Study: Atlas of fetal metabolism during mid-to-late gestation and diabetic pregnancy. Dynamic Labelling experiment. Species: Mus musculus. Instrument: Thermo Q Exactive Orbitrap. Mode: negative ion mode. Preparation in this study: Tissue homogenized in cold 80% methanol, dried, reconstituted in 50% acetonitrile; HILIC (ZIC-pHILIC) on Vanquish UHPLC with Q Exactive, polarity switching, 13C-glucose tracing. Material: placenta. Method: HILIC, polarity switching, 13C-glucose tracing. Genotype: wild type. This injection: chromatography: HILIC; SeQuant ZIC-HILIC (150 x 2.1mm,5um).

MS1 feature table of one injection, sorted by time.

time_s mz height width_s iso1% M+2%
1108 269.103 7.0e3 33 - -
1112 234.944 8.1e4 388 - -
1112 342.872 3.5e4 237 - -
1112 274.937 1.2e4 217 - -
1112 253.926 9.7e3 26 - -
1112 200.941 8.5e3 33 - -
1112 372.892 8.2e3 30 - -
1112 351.858 8.0e3 40 - -
1112 146.986 7.7e3 23 - -
1112 135.029 7.5e3 43 - -
1115 358.847 1.5e4 224 - -
1115 173.081 1.0e4 152 - -
1115 99.019 9.0e3 151 - -
1115 157.908 7.8e3 20 - -
1118 416.852 4.5e4 278 - -
1118 116.924 1.0e4 43 - -
1118 239.059 1.0e4 309 - -
1118 118.941 1.0e4 202 - -
1118 352.003 8.2e3 26 - -
1122 376.859 1.4e5 385 - -
1122 542.790 2.0e4 217 - -
1122 400.840 1.2e4 156 - -
1122 411.831 1.1e4 138 - -
1122 422.856 9.7e3 16 - -
1125 316.892 7.1e4 388 - -
1125 300.916 3.5e4 306 - -
1128 564.771 8.1e3 20 - -
1135 276.900 7.1e4 381 - -
1135 392.834 3.1e4 402 - -
1135 337.866 2.8e4 360 - -
1138 356.865 1.2e4 245 - -
1138 221.117 7.7e3 33 - -
1141 536.782 1.1e4 96 - -
1141 122.032 1.0e4 283 - -
1141 183.102 9.8e3 183 - -
1144 518.817 9.6e3 36 - -
1144 146.986 8.5e3 63 - -
1148 377.841 1.5e4 297 - -
1148 458.851 1.1e4 280 - -
1148 177.902 1.1e4 49 - -
